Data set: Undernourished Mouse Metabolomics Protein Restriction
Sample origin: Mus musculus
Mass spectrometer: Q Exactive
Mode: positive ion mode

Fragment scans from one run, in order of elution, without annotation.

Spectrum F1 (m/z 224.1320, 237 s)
| m/z | rel. int. |
|---|---|
| 53.0396 | 2 |
| 56.9433 | 2 |
| 58.0662 | 17 |
| 60.0819 | 7 |
| 74.0255 | 2 |
| 79.0555 | 24 |
| 91.0556 | 22 |
| 93.0713 | 71 |
| 95.0506 | 6 |
| 96.9391 | 2 |
| 103.0558 | 3 |
| 105.0462 | 7 |
| 113.9654 | 3 |
| 119.0509 | 9 |
| 121.0667 | 26 |
| 141.9600 | 2 |
| 155.9771 | 4 |
| 159.9711 | 3 |
| 165.0572 | 44 |
| 177.9591 | 2 |
| 200.9757 | 4 |
| 202.8188 | 2 |
| 214.0022 | 2 |
| 224.1315 | 100 |

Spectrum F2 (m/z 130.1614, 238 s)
| m/z | rel. int. |
|---|---|
| 57.0710 | 8 |
| 74.0247 | 16 |
| 74.0975 | 8 |
| 77.9998 | 2 |
| 84.0457 | 8 |
| 84.0821 | 11 |
| 85.0661 | 3 |
| 86.0977 | 2 |
| 87.0054 | 19 |
| 88.0405 | 1 |
| 88.1134 | 54 |
| 102.0929 | 1 |
| 103.0557 | 1 |
| 113.9654 | 2 |
| 130.1611 | 100 |

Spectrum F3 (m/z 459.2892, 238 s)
| m/z | rel. int. |
|---|---|
| 55.0553 | 2 |
| 70.0662 | 4 |
| 72.0819 | 50 |
| 84.0456 | 12 |
| 86.0977 | 100 |
| 102.0564 | 15 |
| 118.0880 | 4 |
| 137.0619 | 3 |
| 138.0935 | 9 |
| 156.1042 | 6 |
| 183.1158 | 19 |
| 185.1671 | 4 |
| 201.1263 | 35 |
| 211.1110 | 4 |
| 229.1218 | 23 |
| 231.1736 | 31 |
| 324.1965 | 7 |
| 342.2062 | 6 |

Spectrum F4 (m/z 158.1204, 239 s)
| m/z | rel. int. |
|---|---|
| 55.0553 | 2 |
| 55.9355 | 18 |
| 56.0506 | 52 |
| 69.0709 | 19 |
| 70.0662 | 11 |
| 72.9382 | 7 |
| 83.0866 | 2 |
| 86.0977 | 43 |
| 90.9491 | 4 |
| 102.0565 | 21 |
| 107.9519 | 2 |
| 112.1138 | 100 |
| 125.0046 | 3 |
| 128.9525 | 11 |
| 130.0671 | 4 |
| 130.1247 | 6 |
| 135.9472 | 6 |
| 146.9635 | 8 |
| 153.9582 | 5 |
| 158.1200 | 21 |

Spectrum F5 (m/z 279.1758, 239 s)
| m/z | rel. int. |
|---|---|
| 67.0553 | 2 |
| 81.0711 | 2 |
| 86.0977 | 32 |
| 93.0713 | 2 |
| 95.0868 | 2 |
| 103.0557 | 4 |
| 120.0826 | 100 |
| 132.1038 | 2 |
| 149.0256 | 26 |
| 201.0496 | 9 |
| 204.0466 | 2 |
| 219.0601 | 15 |
| 233.1684 | 2 |
| 279.1745 | 8 |

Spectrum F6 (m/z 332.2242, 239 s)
| m/z | rel. int. |
|---|---|
| 55.0553 | 3 |
| 60.0454 | 18 |
| 69.0709 | 12 |
| 70.0662 | 4 |
| 72.0819 | 5 |
| 79.0555 | 2 |
| 81.0711 | 4 |
| 86.0977 | 94 |
| 87.0565 | 9 |
| 91.0557 | 3 |
| 93.0714 | 4 |
| 97.0660 | 3 |
| 110.0978 | 2 |
| 116.0721 | 6 |
| 121.1027 | 12 |
| 128.1088 | 8 |
| 132.1039 | 10 |
| 137.0617 | 3 |
| 139.1138 | 12 |
| 151.0775 | 4 |
| 173.1310 | 100 |
| 179.0729 | 8 |
| 187.1466 | 2 |
| 201.1264 | 42 |
| 203.1309 | 18 |
| 219.1369 | 6 |
| 225.0794 | 17 |
| 251.0944 | 4 |
| 259.1941 | 19 |
| 269.1055 | 11 |
| 315.2596 | 4 |

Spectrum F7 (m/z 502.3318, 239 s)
| m/z | rel. int. |
|---|---|
| 55.0553 | 6 |
| 69.0709 | 4 |
| 70.0662 | 9 |
| 72.0819 | 100 |
| 75.0564 | 7 |
| 86.0977 | 80 |
| 143.1201 | 50 |
| 171.1154 | 29 |
| 185.1678 | 12 |
| 213.1262 | 5 |
| 213.1628 | 9 |
| 215.1419 | 4 |
| 225.1627 | 7 |
| 233.1531 | 14 |
| 270.1552 | 3 |
| 270.1851 | 55 |
| 332.2224 | 3 |
| 347.1289 | 2 |
| 355.2758 | 6 |
| 383.2701 | 13 |
| 484.3199 | 2 |

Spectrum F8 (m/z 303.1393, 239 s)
| m/z | rel. int. |
|---|---|
| 67.0553 | 2 |
| 69.0710 | 3 |
| 75.0561 | 3 |
| 84.0456 | 3 |
| 86.0977 | 30 |
| 87.1011 | 6 |
| 94.0666 | 3 |
| 116.0726 | 4 |
| 122.0619 | 6 |
| 124.0776 | 3 |
| 130.0517 | 4 |
| 132.1039 | 3 |
| 138.0935 | 3 |
| 143.1198 | 14 |
| 144.1043 | 3 |
| 144.1240 | 4 |
| 171.1158 | 4 |
| 172.1181 | 3 |
| 173.0736 | 6 |
| 180.1043 | 5 |
| 199.0886 | 3 |
| 201.1416 | 6 |
| 212.1106 | 4 |
| 227.0854 | 2 |
| 228.0502 | 4 |
| 228.0921 | 3 |
| 229.1369 | 38 |
| 257.1321 | 100 |
| 259.1479 | 3 |
| 285.1272 | 12 |
| 303.1378 | 41 |

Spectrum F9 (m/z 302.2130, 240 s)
| m/z | rel. int. |
|---|---|
| 57.0712 | 2 |
| 69.0710 | 6 |
| 70.0661 | 3 |
| 72.0818 | 4 |
| 75.0566 | 10 |
| 86.0977 | 100 |
| 98.0613 | 2 |
| 130.0668 | 2 |
| 132.1040 | 11 |
| 143.1201 | 49 |
| 159.0937 | 4 |
| 167.0733 | 3 |
| 168.0767 | 6 |
| 171.1153 | 20 |
| 189.1263 | 4 |
| 285.1275 | 3 |

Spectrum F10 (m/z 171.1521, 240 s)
| m/z | rel. int. |
|---|---|
| 55.0553 | 29 |
| 67.0552 | 3 |
| 69.0710 | 7 |
| 72.0455 | 100 |
| 79.0558 | 3 |
| 83.0867 | 30 |
| 86.0975 | 9 |
| 89.0723 | 78 |
| 89.9412 | 7 |
| 93.0713 | 9 |
| 107.0872 | 7 |
| 107.9520 | 6 |
| 111.0820 | 16 |
| 125.0981 | 11 |
| 140.8991 | 3 |
| 148.9795 | 9 |
| 153.0933 | 5 |
| 171.1517 | 81 |

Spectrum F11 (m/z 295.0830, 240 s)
| m/z | rel. int. |
|---|---|
| 57.0708 | 3 |
| 58.0662 | 4 |
| 58.9961 | 41 |
| 67.0552 | 4 |
| 71.0870 | 2 |
| 81.0710 | 5 |
| 83.0867 | 2 |
| 86.0069 | 8 |
| 86.9913 | 22 |
| 93.0716 | 3 |
| 102.0928 | 3 |
| 108.0129 | 31 |
| 109.8882 | 3 |
| 126.0239 | 70 |
| 142.0705 | 20 |
| 193.9967 | 6 |
| 212.0076 | 38 |
| 224.8266 | 2 |
| 229.1135 | 2 |
| 277.2207 | 3 |
| 295.0822 | 100 |

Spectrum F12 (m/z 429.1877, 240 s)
| m/z | rel. int. |
|---|---|
| 70.0662 | 47 |
| 72.0818 | 19 |
| 84.0457 | 3 |
| 84.0817 | 3 |
| 86.0978 | 13 |
| 95.0617 | 5 |
| 116.0723 | 100 |
| 123.0574 | 4 |
| 125.0730 | 2 |
| 141.0504 | 7 |
| 151.0522 | 15 |
| 169.0454 | 31 |
| 187.0564 | 4 |
| 197.0410 | 31 |
| 213.1265 | 2 |
| 215.0520 | 5 |
| 215.1421 | 3 |
| 222.1268 | 6 |
| 268.1150 | 12 |
| 286.1230 | 2 |
| 296.1100 | 13 |
| 314.1217 | 5 |
| 411.1751 | 3 |

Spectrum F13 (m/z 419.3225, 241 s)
| m/z | rel. int. |
|---|---|
| 57.0710 | 49 |
| 61.0275 | 2 |
| 70.0661 | 11 |
| 71.0866 | 95 |
| 79.8943 | 3 |
| 85.1024 | 55 |
| 86.0977 | 16 |
| 102.0567 | 3 |
| 120.0825 | 10 |
| 127.1502 | 8 |
| 149.0256 | 100 |
| 177.1649 | 3 |
| 222.7637 | 3 |
| 359.2222 | 4 |

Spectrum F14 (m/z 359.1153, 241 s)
| m/z | rel. int. |
|---|---|
| 58.9364 | 3 |
| 58.9959 | 4 |
| 61.0118 | 32 |
| 70.0662 | 7 |
| 72.0818 | 4 |
| 75.0271 | 4 |
| 84.0456 | 4 |
| 84.0818 | 4 |
| 85.0297 | 6 |
| 86.0976 | 48 |
| 87.0277 | 42 |
| 87.0565 | 4 |
| 105.0020 | 5 |
| 105.0382 | 3 |
| 116.0724 | 9 |
| 120.0825 | 6 |
| 133.0338 | 100 |
| 141.1050 | 4 |
| 152.0731 | 4 |
| 155.1193 | 4 |
| 183.1153 | 7 |
| 200.1423 | 19 |
| 211.1242 | 5 |
| 227.0886 | 22 |
| 228.1376 | 13 |
| 313.7467 | 4 |
| 331.1693 | 9 |
| 359.1145 | 96 |

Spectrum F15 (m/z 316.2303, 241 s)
| m/z | rel. int. |
|---|---|
| 59.0502 | 7 |
| 69.0710 | 7 |
| 79.0554 | 3 |
| 81.0711 | 5 |
| 86.0977 | 87 |
| 93.0713 | 3 |
| 102.0927 | 13 |
| 109.1026 | 4 |
| 121.0664 | 3 |
| 121.1030 | 3 |
| 123.1184 | 3 |
| 132.1039 | 7 |
| 133.0532 | 2 |
| 137.0852 | 2 |
| 139.1140 | 3 |
| 148.0781 | 15 |
| 150.0937 | 4 |
| 157.1359 | 39 |
| 162.0940 | 3 |
| 164.1091 | 4 |
| 176.1099 | 10 |
| 185.1313 | 26 |
| 188.1104 | 3 |
| 192.1414 | 14 |
| 203.1288 | 3 |
| 203.1436 | 2 |
| 204.1336 | 4 |
| 216.1411 | 10 |
| 226.0803 | 2 |
| 234.1522 | 100 |
| 260.1972 | 2 |

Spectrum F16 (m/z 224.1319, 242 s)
| m/z | rel. int. |
|---|---|
| 53.0397 | 2 |
| 55.0187 | 1 |
| 58.0662 | 12 |
| 60.0819 | 7 |
| 77.0394 | 2 |
| 79.0554 | 22 |
| 91.0555 | 16 |
| 93.0713 | 66 |
| 94.0371 | 1 |
| 95.0504 | 5 |
| 102.8853 | 1 |
| 103.0555 | 2 |
| 105.0464 | 4 |
| 109.9263 | 2 |
| 113.9657 | 3 |
| 119.0508 | 7 |
| 121.0667 | 22 |
| 125.8559 | 2 |
| 137.9659 | 2 |
| 141.9612 | 2 |
| 152.0305 | 2 |
| 155.9770 | 4 |
| 159.9722 | 3 |
| 165.0570 | 35 |
| 177.9592 | 4 |
| 200.9753 | 4 |
| 224.1314 | 100 |

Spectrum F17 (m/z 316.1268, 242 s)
| m/z | rel. int. |
|---|---|
| 55.0554 | 4 |
| 57.0710 | 3 |
| 59.0501 | 5 |
| 67.0552 | 3 |
| 69.0711 | 10 |
| 79.0554 | 3 |
| 81.0710 | 5 |
| 86.0977 | 87 |
| 93.0715 | 4 |
| 97.1028 | 3 |
| 102.0930 | 4 |
| 109.1028 | 4 |
| 121.1031 | 10 |
| 132.1038 | 7 |
| 137.0848 | 3 |
| 139.1139 | 8 |
| 140.1170 | 3 |
| 147.0701 | 4 |
| 148.0782 | 11 |
| 150.0938 | 4 |
| 157.1360 | 36 |
| 162.0932 | 2 |
| 164.1096 | 2 |
| 176.1094 | 10 |
| 178.1261 | 2 |
| 185.1316 | 20 |
| 188.1096 | 5 |
| 192.1055 | 2 |
| 192.1411 | 10 |
| 203.1296 | 11 |
| 216.1414 | 12 |
| 225.0783 | 3 |
| 234.1522 | 100 |
| 248.7527 | 2 |
| 259.1937 | 3 |
| 316.1266 | 8 |

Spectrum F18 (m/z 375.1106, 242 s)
| m/z | rel. int. |
|---|---|
| 57.0345 | 2 |
| 58.9960 | 2 |
| 61.0117 | 22 |
| 70.0662 | 2 |
| 72.0817 | 2 |
| 74.9911 | 1 |
| 75.0273 | 2 |
| 77.0066 | 2 |
| 84.0458 | 2 |
| 85.0117 | 1 |
| 85.0298 | 4 |
| 86.0977 | 9 |
| 87.0276 | 31 |
| 87.1010 | 1 |
| 89.0432 | 2 |
| 105.0020 | 3 |
| 105.0384 | 3 |
| 111.0569 | 2 |
| 132.1038 | 2 |
| 133.0338 | 58 |
| 149.0733 | 23 |
| 195.0796 | 2 |
| 197.0770 | 2 |
| 215.1417 | 2 |
| 243.0833 | 32 |
| 243.1371 | 2 |
| 281.1000 | 5 |
| 375.1091 | 100 |

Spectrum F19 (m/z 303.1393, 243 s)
| m/z | rel. int. |
|---|---|
| 58.9309 | 3 |
| 84.0820 | 3 |
| 86.0976 | 22 |
| 87.1006 | 4 |
| 122.0619 | 6 |
| 124.0772 | 6 |
| 130.0519 | 5 |
| 132.1044 | 3 |
| 138.0931 | 5 |
| 143.1201 | 8 |
| 171.1151 | 5 |
| 173.0733 | 4 |
| 180.1048 | 20 |
| 201.1411 | 7 |
| 212.1099 | 8 |
| 213.9418 | 3 |
| 228.0928 | 11 |
| 229.1376 | 37 |
| 243.1161 | 12 |
| 257.1320 | 100 |
| 259.1466 | 6 |
| 285.1265 | 19 |
| 303.1384 | 35 |

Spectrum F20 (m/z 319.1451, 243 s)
| m/z | rel. int. |
|---|---|
| 55.0189 | 3 |
| 55.0552 | 4 |
| 57.0345 | 8 |
| 59.0503 | 3 |
| 69.0347 | 4 |
| 69.0710 | 9 |
| 71.0139 | 5 |
| 72.0820 | 7 |
| 73.0295 | 14 |
| 74.0612 | 5 |
| 77.0207 | 4 |
| 79.0553 | 10 |
| 81.0711 | 42 |
| 83.0504 | 4 |
| 85.0297 | 31 |
| 86.0976 | 15 |
| 95.0141 | 9 |
| 107.0870 | 30 |
| 113.0250 | 19 |
| 120.0826 | 5 |
| 124.0769 | 5 |
| 125.0980 | 100 |
| 131.0359 | 4 |
| 132.0828 | 5 |
| 141.0204 | 21 |
| 143.1089 | 35 |
| 159.0314 | 5 |
| 159.0944 | 9 |
| 301.1570 | 4 |

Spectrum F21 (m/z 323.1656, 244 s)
| m/z | rel. int. |
|---|---|
| 96.0822 | 7 |
| 122.0621 | 5 |
| 124.0776 | 66 |
| 136.0778 | 59 |
| 138.0936 | 7 |
| 146.0625 | 2 |
| 164.0731 | 100 |
| 182.0840 | 86 |
| 306.1388 | 2 |

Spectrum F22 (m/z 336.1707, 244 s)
| m/z | rel. int. |
|---|---|
| 55.0553 | 3 |
| 57.0345 | 4 |
| 59.0503 | 4 |
| 67.0551 | 3 |
| 69.0344 | 4 |
| 69.0708 | 9 |
| 70.0662 | 5 |
| 73.0295 | 8 |
| 81.0712 | 31 |
| 83.0865 | 3 |
| 85.0296 | 27 |
| 86.0976 | 9 |
| 93.0714 | 3 |
| 95.0142 | 4 |
| 97.0667 | 4 |
| 99.0092 | 4 |
| 99.0819 | 4 |
| 103.0405 | 4 |
| 107.0873 | 21 |
| 113.0250 | 11 |
| 120.0828 | 13 |
| 121.1032 | 3 |
| 123.0825 | 4 |
| 125.0980 | 100 |
| 131.0358 | 6 |
| 141.0201 | 11 |
| 143.1088 | 60 |
| 159.0311 | 8 |
| 215.1054 | 3 |
| 223.1116 | 4 |
| 319.1443 | 20 |

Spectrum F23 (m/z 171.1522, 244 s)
| m/z | rel. int. |
|---|---|
| 54.9817 | 3 |
| 55.0553 | 26 |
| 69.0709 | 8 |
| 72.0455 | 91 |
| 83.0867 | 31 |
| 86.0976 | 10 |
| 89.0723 | 83 |
| 89.9411 | 4 |
| 93.0713 | 11 |
| 100.1136 | 6 |
| 107.0870 | 8 |
| 107.9520 | 4 |
| 111.0821 | 26 |
| 125.0980 | 20 |
| 130.9678 | 4 |
| 148.9795 | 12 |
| 153.0937 | 8 |
| 171.1517 | 100 |

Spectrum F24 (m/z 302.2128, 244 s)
| m/z | rel. int. |
|---|---|
| 72.0819 | 2 |
| 86.0977 | 100 |
| 132.1040 | 12 |
| 143.1201 | 60 |
| 171.1153 | 25 |

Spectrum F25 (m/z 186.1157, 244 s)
| m/z | rel. int. |
|---|---|
| 55.0553 | 11 |
| 55.9355 | 3 |
| 69.0347 | 7 |
| 81.0711 | 3 |
| 83.0504 | 3 |
| 83.0867 | 21 |
| 98.0979 | 3 |
| 109.0666 | 5 |
| 126.0933 | 100 |
| 168.1043 | 3 |
| 186.1153 | 30 |

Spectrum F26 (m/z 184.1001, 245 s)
| m/z | rel. int. |
|---|---|
| 55.0551 | 2 |
| 62.0611 | 7 |
| 67.0554 | 2 |
| 76.9686 | 2 |
| 79.0558 | 2 |
| 81.0710 | 10 |
| 88.1209 | 2 |
| 93.0719 | 3 |
| 95.0868 | 5 |
| 96.0822 | 8 |
| 110.0617 | 18 |
| 110.0985 | 3 |
| 113.9651 | 5 |
| 114.9678 | 2 |
| 116.9737 | 3 |
| 117.9812 | 3 |
| 120.0826 | 2 |
| 121.0667 | 3 |
| 122.0981 | 3 |
| 123.1185 | 10 |
| 124.0776 | 100 |
| 138.0932 | 25 |
| 142.0513 | 4 |
| 149.0618 | 3 |
| 166.0890 | 21 |
| 184.0995 | 54 |

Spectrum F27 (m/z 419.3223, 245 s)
| m/z | rel. int. |
|---|---|
| 53.0547 | 2 |
| 56.0294 | 2 |
| 56.0503 | 3 |
| 57.0710 | 53 |
| 70.0660 | 6 |
| 71.0866 | 100 |
| 72.0820 | 3 |
| 75.8887 | 2 |
| 85.1024 | 40 |
| 86.0977 | 11 |
| 120.0824 | 9 |
| 121.0305 | 5 |
| 127.1503 | 6 |
| 149.0255 | 92 |
| 176.1521 | 3 |
| 330.1129 | 3 |

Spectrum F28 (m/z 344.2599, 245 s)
| m/z | rel. int. |
|---|---|
| 55.0553 | 4 |
| 69.0709 | 5 |
| 72.0818 | 47 |
| 85.0297 | 4 |
| 86.0977 | 100 |
| 185.1676 | 36 |
| 199.1836 | 7 |
| 213.1628 | 21 |
| 227.1785 | 4 |
| 245.1889 | 3 |

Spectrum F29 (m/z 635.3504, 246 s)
| m/z | rel. int. |
|---|---|
| 70.0662 | 100 |
| 86.0976 | 19 |
| 98.0615 | 3 |
| 120.0824 | 3 |
| 126.0568 | 3 |
| 183.1520 | 2 |
| 199.1109 | 2 |
| 211.1472 | 3 |
| 217.1214 | 21 |
| 296.1640 | 4 |
| 314.1753 | 42 |
| 391.2391 | 3 |
| 419.2362 | 4 |
| 427.2624 | 5 |
| 617.3355 | 4 |

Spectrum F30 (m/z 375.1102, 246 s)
| m/z | rel. int. |
|---|---|
| 53.0395 | 2 |
| 57.0344 | 3 |
| 58.9960 | 2 |
| 61.0118 | 24 |
| 70.0662 | 3 |
| 72.0817 | 2 |
| 74.9909 | 2 |
| 75.0274 | 2 |
| 84.0455 | 2 |
| 85.0296 | 7 |
| 86.0977 | 15 |
| 87.0276 | 33 |
| 87.1012 | 2 |
| 102.0564 | 2 |
| 105.0019 | 4 |
| 105.0384 | 4 |
| 111.0567 | 3 |
| 116.0726 | 2 |
| 120.0823 | 2 |
| 133.0338 | 67 |
| 149.0733 | 19 |
| 152.0718 | 2 |
| 195.0780 | 2 |
| 197.0769 | 2 |
| 197.1302 | 1 |
| 215.1422 | 3 |
| 232.1298 | 1 |
| 243.0832 | 31 |
| 243.1364 | 4 |
| 244.1397 | 3 |
| 281.0995 | 3 |
| 375.1091 | 100 |

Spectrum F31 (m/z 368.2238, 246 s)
| m/z | rel. int. |
|---|---|
| 72.0818 | 3 |
| 96.0822 | 3 |
| 124.0776 | 24 |
| 136.0778 | 33 |
| 164.0730 | 87 |
| 182.0839 | 100 |
| 323.1643 | 5 |

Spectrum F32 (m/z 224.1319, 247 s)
| m/z | rel. int. |
|---|---|
| 53.0397 | 3 |
| 58.0662 | 15 |
| 60.0819 | 10 |
| 79.0553 | 21 |
| 91.0556 | 21 |
| 93.0713 | 86 |
| 95.0506 | 5 |
| 103.0560 | 3 |
| 105.0464 | 6 |
| 113.9653 | 4 |
| 119.0509 | 10 |
| 121.0666 | 24 |
| 155.9775 | 4 |
| 159.9715 | 3 |
| 164.0731 | 2 |
| 165.0570 | 43 |
| 177.9587 | 3 |
| 224.1313 | 100 |

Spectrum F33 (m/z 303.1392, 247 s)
| m/z | rel. int. |
|---|---|
| 86.0978 | 12 |
| 94.0662 | 2 |
| 102.0564 | 3 |
| 122.0624 | 4 |
| 124.0776 | 3 |
| 138.0932 | 2 |
| 143.1199 | 5 |
| 144.1239 | 4 |
| 173.0729 | 3 |
| 180.1046 | 6 |
| 187.0884 | 2 |
| 201.1418 | 8 |
| 212.1101 | 6 |
| 214.1273 | 2 |
| 227.0849 | 3 |
| 228.0921 | 5 |
| 229.1025 | 3 |
| 229.1370 | 34 |
| 242.1077 | 3 |
| 243.1161 | 3 |
| 257.1320 | 100 |
| 259.1467 | 3 |
| 285.1275 | 14 |
| 303.1382 | 36 |

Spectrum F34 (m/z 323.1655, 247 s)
| m/z | rel. int. |
|---|---|
| 96.0821 | 7 |
| 124.0776 | 37 |
| 136.0778 | 55 |
| 164.0730 | 100 |
| 182.0839 | 86 |

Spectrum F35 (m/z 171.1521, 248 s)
| m/z | rel. int. |
|---|---|
| 50.9067 | 3 |
| 55.0553 | 38 |
| 69.0709 | 12 |
| 71.9303 | 4 |
| 72.0455 | 100 |
| 76.9858 | 3 |
| 83.0868 | 39 |
| 86.0978 | 5 |
| 88.0716 | 4 |
| 89.0723 | 87 |
| 89.9410 | 6 |
| 93.0712 | 9 |
| 107.0872 | 9 |
| 111.0820 | 27 |
| 117.0108 | 4 |
| 125.0982 | 20 |
| 130.9688 | 7 |
| 143.1202 | 4 |
| 148.9794 | 12 |
| 153.0934 | 6 |
| 171.1517 | 95 |

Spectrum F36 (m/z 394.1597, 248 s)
| m/z | rel. int. |
|---|---|
| 55.0552 | 6 |
| 57.0346 | 5 |
| 67.0554 | 8 |
| 69.0709 | 6 |
| 70.0664 | 5 |
| 72.0817 | 5 |
| 81.0711 | 50 |
| 83.0866 | 8 |
| 84.0819 | 6 |
| 86.0976 | 24 |
| 93.0710 | 19 |
| 95.0870 | 6 |
| 97.0667 | 4 |
| 108.0127 | 7 |
| 111.0824 | 7 |
| 119.0870 | 4 |
| 120.0827 | 12 |
| 121.1031 | 22 |
| 123.1187 | 100 |
| 126.0239 | 28 |
| 136.0786 | 4 |
| 139.0772 | 8 |
| 149.0981 | 6 |
| 151.1139 | 14 |
| 157.0880 | 16 |
| 166.0906 | 4 |
| 167.1096 | 8 |
| 169.1248 | 5 |
| 179.1468 | 4 |
| 187.1359 | 11 |
| 195.1043 | 6 |
| 201.1261 | 4 |
| 207.1399 | 4 |
| 225.1518 | 48 |
| 251.1318 | 11 |
| 302.1102 | 8 |

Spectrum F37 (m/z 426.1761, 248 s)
| m/z | rel. int. |
|---|---|
| 55.0053 | 3 |
| 61.9058 | 4 |
| 70.0662 | 13 |
| 81.0710 | 3 |
| 84.0455 | 4 |
| 84.9151 | 3 |
| 86.0976 | 6 |
| 105.0716 | 4 |
| 106.0666 | 21 |
| 108.0823 | 5 |
| 110.0730 | 5 |
| 120.0824 | 15 |
| 124.0776 | 8 |
| 132.0821 | 7 |
| 135.0702 | 4 |
| 136.0773 | 5 |
| 147.0942 | 5 |
| 148.0778 | 100 |
| 164.0744 | 5 |
| 166.0886 | 5 |
| 193.0998 | 13 |
| 195.7909 | 3 |
| 205.1000 | 17 |
| 213.1274 | 7 |
| 220.1243 | 9 |
| 221.1319 | 6 |
| 273.0946 | 56 |
| 273.1627 | 18 |
| 301.0898 | 10 |
| 301.1589 | 46 |
| 302.0975 | 26 |
| 396.2795 | 4 |
| 408.1636 | 4 |
| 426.1747 | 74 |

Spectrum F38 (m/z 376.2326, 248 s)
| m/z | rel. int. |
|---|---|
| 61.0117 | 10 |
| 72.0818 | 2 |
| 85.0296 | 3 |
| 86.0977 | 100 |
| 87.0277 | 9 |
| 104.0544 | 3 |
| 133.0338 | 14 |
| 134.0377 | 5 |
| 149.0732 | 5 |
| 150.0604 | 7 |
| 150.0766 | 3 |
| 197.1100 | 4 |
| 199.1836 | 28 |
| 227.1786 | 19 |
| 243.0833 | 4 |
| 244.0862 | 7 |
| 263.1470 | 6 |
| 331.1679 | 5 |

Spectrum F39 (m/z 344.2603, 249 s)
| m/z | rel. int. |
|---|---|
| 55.0553 | 3 |
| 69.0709 | 4 |
| 72.0819 | 40 |
| 86.0977 | 100 |
| 95.0872 | 2 |
| 185.1676 | 37 |
| 199.1836 | 6 |
| 213.1630 | 23 |
| 227.1784 | 2 |
| 231.1726 | 3 |

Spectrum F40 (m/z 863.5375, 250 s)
| m/z | rel. int. |
|---|---|
| 70.0661 | 5 |
| 72.0818 | 17 |
| 84.0821 | 11 |
| 86.0977 | 100 |
| 129.1042 | 5 |
| 130.0881 | 8 |
| 136.0778 | 56 |
| 140.1452 | 2 |
| 147.1152 | 10 |
| 154.1602 | 2 |
| 187.1101 | 9 |
| 199.1835 | 8 |
| 215.1061 | 4 |
| 249.1633 | 20 |
| 251.1053 | 2 |
| 260.2010 | 2 |
| 277.1588 | 8 |
| 279.1009 | 9 |
| 328.1925 | 3 |
| 373.2872 | 3 |
| 378.1714 | 3 |
| 392.1874 | 16 |
| 460.2505 | 2 |
| 491.2607 | 2 |
| 604.3424 | 4 |
| 680.3265 | 2 |
| 863.5349 | 64 |
